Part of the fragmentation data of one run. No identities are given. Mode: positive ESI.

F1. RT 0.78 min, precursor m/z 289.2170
strong (>30%): 157.086 272.160
medium (5-30%): 97.966 110.069 117.055 121.070 130.068 132.064 132.083 132.104 154.077 158.115 159.091 170.058 177.202 179.078 185.171 189.124 209.135 223.107 245.003 254.153 255.129 256.140 273.162 274.166 275.102 287.149

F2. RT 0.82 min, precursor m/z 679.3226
strong (>30%): 337.103 365.136
medium (5-30%): 113.028 239.073 262.014 338.108 366.139 367.147 379.098 394.975 446.548 480.040 495.059 501.036 523.632 593.242 677.547
weak (<5%): 280.983 372.047 489.092 555.192

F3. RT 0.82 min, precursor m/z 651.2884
strong (>30%): 337.105
medium (5-30%): 163.066 338.106 339.112 488.010 537.113
weak (<5%): 139.036 175.067 201.118 210.061 262.974 284.058 292.130 309.195 311.156 319.126 336.104 356.099 406.975 423.006 586.000 651.280

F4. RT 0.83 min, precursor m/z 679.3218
strong (>30%): 337.104 365.134 366.138
medium (5-30%): 203.066 338.103 604.085
weak (<5%): 165.049 187.852 219.069 273.104 283.027 316.906 317.217 336.070 365.209 367.137 401.976 505.108 518.041 548.103 642.028

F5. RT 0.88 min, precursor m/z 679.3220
strong (>30%): 337.105 365.135
medium (5-30%): 153.040 163.072 261.084 338.105 366.140 541.559 549.827 559.534 585.239
weak (<5%): 212.237 234.003 235.038 314.147 339.112 339.151 367.215 390.935 457.063 473.125 513.062 677.313

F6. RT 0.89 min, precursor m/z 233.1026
strong (>30%): 103.051 109.070 113.058 117.060 119.018 128.071 128.105 134.943 144.103 153.095 155.072 160.056 169.097 173.083 179.005 180.008 181.010 186.109 188.118 188.982 195.104 197.011 199.093 200.104 201.149 209.062 224.151 231.087

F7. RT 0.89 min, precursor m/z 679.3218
strong (>30%): 337.105 365.134 366.139
medium (5-30%): 151.069 163.083 177.793 207.069 209.010 237.998 241.070 245.928 285.108 288.174 312.993 338.109 346.687 364.754 367.142 367.196 369.879 444.110 519.105 550.633 559.233 613.470 644.060
weak (<5%): 336.161

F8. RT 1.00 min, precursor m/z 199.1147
strong (>30%): 93.066 94.041 95.050 96.055 106.041 106.987 111.079 118.966 124.050 127.083 127.112 128.024 128.039 134.055 137.057 139.073 151.035 153.048 154.083 158.007 159.978 166.062 169.089 175.117 184.134 188.995 197.053 197.095

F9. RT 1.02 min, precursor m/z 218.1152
strong (>30%): 105.033 105.074 130.070 131.063 135.079 139.076 145.078 147.090 150.027 153.087 171.029 171.995 172.087 173.048 174.103 181.119 183.101 189.069 189.088 191.035 191.080 200.921 200.988 204.070
medium (5-30%): 95.083 142.032 161.010 167.074

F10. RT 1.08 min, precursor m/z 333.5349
strong (>30%): 149.060
medium (5-30%): 105.034 106.037 150.062 213.156 314.172 315.122
weak (<5%): 110.071 114.090 139.149 145.055 149.133 151.094 154.051 169.097 181.964 219.010 223.099 253.105 271.106 280.121 291.217 313.693 316.128 318.228 321.816 322.220 328.157

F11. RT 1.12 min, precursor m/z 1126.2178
strong (>30%): 188.070 205.097 922.008
medium (5-30%): 146.059 189.074 206.099 923.018
weak (<5%): 117.056 118.066 119.072 129.065 132.082 143.069 144.083 147.065 159.089 160.070 190.090 207.096 341.926 412.073 466.089 513.422 631.772 677.980 789.988 790.985 924.019

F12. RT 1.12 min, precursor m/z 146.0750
strong (>30%): 117.058 118.065 144.079
medium (5-30%): 89.038 90.049 91.056 92.054 101.057 104.008 107.047 115.053 115.962 116.060 117.033 119.069 126.047 127.054 127.146 128.048 130.052 142.064 143.071 144.044

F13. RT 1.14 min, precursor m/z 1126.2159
strong (>30%): 188.070 205.097 922.009
medium (5-30%): 144.081 146.061 159.090 189.074 206.101 923.014
weak (<5%): 118.065 130.066 147.062 170.053 190.078 205.032 207.105 455.954 513.575 516.048 584.153 587.015 677.971 699.237 773.632 789.994 875.257 924.026 925.219

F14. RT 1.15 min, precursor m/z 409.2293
strong (>30%): 188.069 205.096 206.099
medium (5-30%): 118.066 130.063 132.082 143.072 144.082 146.059 159.092 189.075
weak (<5%): 106.928 115.051 117.054 119.068 137.025 142.066 157.076 170.060 171.061 190.066 204.804 233.107 269.107 281.110 290.156 359.246 406.249

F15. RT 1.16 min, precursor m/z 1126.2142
strong (>30%): 188.070 205.096 922.010
medium (5-30%): 118.063 132.080 144.081 146.059 189.075 206.099 677.979 789.991 923.010
weak (<5%): 119.070 133.083 195.085 204.997 207.102 361.949 547.079 565.966 597.015 613.712 648.686 847.191 869.179 872.524 922.164 924.009

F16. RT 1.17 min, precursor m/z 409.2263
strong (>30%): 146.059 188.070 205.096
medium (5-30%): 110.071 117.068 117.087 118.067 119.070 130.066 132.082 139.038 142.066 143.071 144.080 147.064 188.998 189.073 197.084 199.099 205.042 206.099 225.069 225.105 239.095 261.184 262.126 263.022 269.083

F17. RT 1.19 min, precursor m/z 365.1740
strong (>30%): 167.068 188.072 233.080
medium (5-30%): 105.035 117.065 130.070 132.080 146.063 149.027 151.990 178.063 182.073 187.033 189.071 197.014 202.083 206.040 208.967 242.068 243.090 271.116 283.070 299.097 330.130 346.055 353.107 363.074 363.183

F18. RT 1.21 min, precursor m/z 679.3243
strong (>30%): 337.103 365.134 366.139
medium (5-30%): 167.061 168.083 197.981 209.074 228.074 233.146 254.990 273.074 293.168 301.016 315.954 338.002 338.107 341.076 341.278 367.143 368.149 369.111 417.193 471.082 471.160 515.104 517.159 541.157 610.077

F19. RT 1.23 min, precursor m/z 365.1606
strong (>30%): 167.072 168.067 199.079 205.097 226.087 231.169 233.083 233.177 237.030 243.103 258.095 263.103 349.138
medium (5-30%): 105.036 111.044 143.069 157.089 159.089 220.100 229.090 244.132 245.075 256.937 258.127 283.030 319.090 332.113 345.748

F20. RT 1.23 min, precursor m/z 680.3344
strong (>30%): 337.104 365.134
medium (5-30%): 169.074 188.064 204.113 249.094 303.061 335.200 338.105 339.113 340.100 349.143 366.138 367.137 369.120 370.116 372.815 401.056 637.512 672.448

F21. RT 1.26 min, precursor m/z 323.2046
strong (>30%): 289.122 306.144
medium (5-30%): 103.054 105.032 113.068 115.086 120.080 125.056 135.079 166.086 167.080 191.142 195.091 207.026 223.119 237.042 243.114 245.103 260.138 261.139 268.060 276.799 285.280 290.130 303.148 304.146 307.150 321.198

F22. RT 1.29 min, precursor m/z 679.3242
strong (>30%): 337.103 365.135
medium (5-30%): 338.105 366.138 367.009 603.509
weak (<5%): 105.032 223.978 259.096 262.120 279.120 280.993 292.086 318.962 335.215 339.103 339.154 347.425 361.186 367.132 384.986 408.119 423.059 466.480 497.096 524.005 545.068 672.582

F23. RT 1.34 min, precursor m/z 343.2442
strong (>30%): 183.099
medium (5-30%): 105.033 163.075 164.083 184.102
weak (<5%): 165.089 181.081 185.100

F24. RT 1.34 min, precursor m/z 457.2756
strong (>30%): 229.118
medium (5-30%): 96.086 105.036 107.107 118.916 119.094 129.070 143.100 172.943 184.118 222.131 222.277 227.120 228.095 230.123 242.182 247.033 257.090 291.088 297.142 298.080 299.121 326.984 333.161 408.147 413.188 439.101 441.178

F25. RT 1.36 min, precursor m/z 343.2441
strong (>30%): 183.099
medium (5-30%): 105.033 163.074 184.103

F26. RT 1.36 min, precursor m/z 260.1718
strong (>30%): 171.086 180.090
medium (5-30%): 107.089 118.044 127.008 132.102 143.107 162.079 170.120 171.990 181.092 182.087 199.064 217.072 242.023 242.052 243.028
weak (<5%): 119.016 134.871 142.068 171.019 172.091 179.084 182.060 241.070 244.173 251.135 258.255

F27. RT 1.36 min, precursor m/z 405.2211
strong (>30%): 199.066 245.070 359.171
medium (5-30%): 91.059 108.998 111.014 126.103 137.026 143.106 163.048 173.048 173.812 181.050 185.083 201.062 217.074 220.074 227.063 229.116 244.058 247.090 263.079 282.134 284.125 324.111 341.160 360.179 365.126

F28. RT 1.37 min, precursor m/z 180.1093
strong (>30%): 143.106 171.086
medium (5-30%): 91.032 101.092 107.087 108.033 108.994 109.042 116.086 117.035 124.088 127.005 129.020 131.998 137.027 141.953 144.058 144.107 151.069 152.056 154.117 159.070 163.133 165.096 166.058 170.084 171.219 173.076

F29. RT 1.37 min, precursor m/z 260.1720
strong (>30%): 180.089
medium (5-30%): 107.083 117.906 125.097 132.102 143.107 162.082 165.090 170.118 171.087 181.087 217.074 243.029 245.074 258.174
weak (<5%): 91.028 113.059 118.044 130.052 135.063 146.108 182.089 187.075 199.065 201.099 236.033 249.100 251.173

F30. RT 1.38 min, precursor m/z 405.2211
strong (>30%): 245.069
medium (5-30%): 95.087 97.002 108.994 123.010 137.025 143.112 146.007 147.013 180.091 181.053 192.079 199.063 210.079 217.073 223.099 244.061 246.073 263.080 264.080 266.069 273.048 324.175 337.096 341.166 359.172 365.130 387.151

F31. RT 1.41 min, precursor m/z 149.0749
strong (>30%): 105.034
medium (5-30%): 106.037 107.048 109.038 111.012 118.046 123.078 125.093 127.049 128.017 130.025 132.048 133.085 139.057

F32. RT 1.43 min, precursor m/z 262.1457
strong (>30%): 245.091
medium (5-30%): 113.068 115.003 115.055 116.047 117.058 127.110 130.066 132.079 132.102 133.083 143.074 143.107 144.080 148.066 150.053 159.090 171.081 180.088 188.979 198.115 203.081 215.085 225.155 243.036 243.232 246.099 247.102

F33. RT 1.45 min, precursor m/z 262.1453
strong (>30%): 245.092
medium (5-30%): 105.036 115.054 117.066 118.065 130.067 132.080 132.102 142.065 143.106 144.082 145.084 146.060 158.088 159.092 167.078 170.060 171.081 178.079 180.088 181.093 198.113 207.152 213.083 218.045 243.034 244.119 246.092

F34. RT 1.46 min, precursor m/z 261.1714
strong (>30%): 132.102 159.089 244.117 245.091
medium (5-30%): 102.048 111.115 116.050 118.063 125.094 127.110 130.051 133.105 140.046 143.102 144.078 158.082 160.099 160.988 162.077 167.085 170.059 180.090 184.091 185.037 198.112 203.020 203.080 246.092

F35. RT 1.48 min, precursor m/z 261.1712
strong (>30%): 132.102 198.114 244.117 245.092
medium (5-30%): 99.044 105.031 110.059 114.054 115.056 117.069 125.097 130.050 133.102 142.049 143.102 144.079 148.056 151.018 153.085 181.053 209.082 211.025 216.140 235.020 239.156 242.018 243.135 255.057

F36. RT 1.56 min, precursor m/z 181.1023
strong (>30%): 78.921 95.085 97.970 105.036 109.099 113.964 121.083 123.043 124.993 128.057 131.054 133.062 137.057 137.095 138.051 139.049 139.961 140.054 141.055 141.093 141.959 155.109 157.044 157.972 158.034 159.060 164.057 179.068

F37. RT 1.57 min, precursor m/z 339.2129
strong (>30%): 181.083 337.104
medium (5-30%): 182.087 183.096
weak (<5%): 91.055 159.109 167.007 171.979 173.060 179.089 181.998 184.099 187.084 189.050 189.086 194.095 209.019 220.091 238.044 250.149 258.079 278.068 279.239 285.087 297.113 299.059 325.074 336.961

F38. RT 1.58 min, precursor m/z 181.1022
strong (>30%): 95.052 95.971 96.973 97.969 105.030 109.041 122.893 123.048 124.048 135.118 137.095 139.083 141.959 143.007 145.117 147.081 157.972 159.970 162.102 163.110 165.090 179.070

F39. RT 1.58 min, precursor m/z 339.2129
strong (>30%): 181.084 337.104
medium (5-30%): 179.064 182.087 183.098
weak (<5%): 125.098 165.113 167.040 173.060 181.028 181.047 183.054 215.070 240.132 250.055 259.122 262.126 273.061 295.046 305.124 310.129 315.018 320.106 321.107 337.199

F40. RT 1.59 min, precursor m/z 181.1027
strong (>30%): 97.968 141.957
medium (5-30%): 91.051 97.065 111.046 113.961 118.046 121.074 121.973 123.047 123.082 124.967 129.038 133.956 135.060 135.079 137.060 137.099 138.067 139.981 148.044 153.053 159.971 164.072 169.019 171.076 174.163 179.078

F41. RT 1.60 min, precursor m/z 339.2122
strong (>30%): 181.083 337.104
medium (5-30%): 163.070 182.087 183.099
weak (<5%): 105.034 135.116 136.850 145.057 153.937 178.074 179.073 199.003 199.062 249.040 255.041 275.082 277.090 321.110 327.685 334.181 337.015

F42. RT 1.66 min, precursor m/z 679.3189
strong (>30%): 337.104 365.135
medium (5-30%): 253.073 311.103 338.108 353.123 366.137 412.856 459.178 467.318 526.064
weak (<5%): 123.076 127.090 136.077 149.055 234.990 296.897 337.052 365.282 366.240 367.134 367.200 519.159 622.783 676.765 677.309

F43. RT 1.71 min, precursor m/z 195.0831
strong (>30%): 105.034 107.043 109.060 122.955 124.991 125.051 141.090 147.078 151.040 151.072 159.028 160.988 163.038 164.065 166.111 169.058 176.932 179.070 184.991 193.085

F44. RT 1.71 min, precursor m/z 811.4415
strong (>30%): 110.071 183.112 211.107
medium (5-30%): 125.073 126.070 153.065 167.094 172.081 176.088 195.088 219.090 239.108 257.141 280.132 309.139 346.169 387.088 406.205 490.121 501.161 501.597 521.232 561.087 568.008 587.054 646.677 679.686 713.112

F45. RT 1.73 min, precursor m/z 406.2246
strong (>30%): 147.076 183.113 211.106 233.077 298.140 301.133 388.171 388.672 397.176 397.674
medium (5-30%): 110.073 120.038 184.110 222.084 239.115 245.104 258.111 264.111 276.118 290.127 292.126 302.134 326.148 349.159 378.152 381.179 389.170 398.164

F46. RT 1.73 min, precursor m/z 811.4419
strong (>30%): 110.071 161.094 167.094 176.081 193.099 239.114 242.148 248.125 258.115 267.111 335.135 363.167 381.180 401.024 590.740 653.760
medium (5-30%): 163.068 212.103 215.064 272.115 280.111 350.146 359.072 363.074 449.945 492.236 508.281 766.052

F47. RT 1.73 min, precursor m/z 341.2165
strong (>30%): 105.033 163.075
medium (5-30%): 93.047 94.048 106.033 110.070 131.083 149.060 151.103 155.111 156.076 158.089 158.119 164.079 179.012 181.047 181.078 183.104 207.052 264.065 267.052 273.067 286.055 311.001 313.007 314.179 323.169 325.182

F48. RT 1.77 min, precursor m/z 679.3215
strong (>30%): 337.106 365.135
medium (5-30%): 267.026 338.101 366.137 367.138 622.778
weak (<5%): 105.032 110.071 127.027 133.104 309.160 331.081 344.130 348.144 355.146 376.655 395.121 472.555 479.117 495.307 498.041 505.036 601.917 657.517 662.635 675.793 676.460

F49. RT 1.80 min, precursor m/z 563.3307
strong (>30%): 249.156
medium (5-30%): 250.160 337.101 365.133 459.242
weak (<5%): 116.073 119.044 130.061 156.126 167.043 170.135 185.112 225.107 226.015 251.163 252.115 269.038 338.103 340.000 361.174 363.104 366.131 383.151 392.662 469.275 508.998 524.246 553.754

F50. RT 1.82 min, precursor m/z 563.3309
strong (>30%): 249.157
medium (5-30%): 250.162 337.103 365.136
weak (<5%): 116.031 129.099 133.065 150.059 155.079 160.071 164.093 168.013 177.838 179.078 182.087 183.816 195.037 219.098 225.119 275.118 278.157 339.150 351.081 366.137 372.035 399.059 497.867 537.983

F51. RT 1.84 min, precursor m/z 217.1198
strong (>30%): 144.080
medium (5-30%): 80.007 105.032 110.071 115.057 116.062 117.054 117.076 118.068 128.053 132.087 143.071 144.029 145.084 146.085 148.035 155.060 155.109 163.071 165.091 167.109 183.066 183.108 188.071 192.072 195.049 215.039 215.088

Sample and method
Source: Homo sapiens
MS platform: maXis
Preparation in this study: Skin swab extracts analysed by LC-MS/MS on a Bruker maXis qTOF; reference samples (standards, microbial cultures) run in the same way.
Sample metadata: material: skin swab
Title: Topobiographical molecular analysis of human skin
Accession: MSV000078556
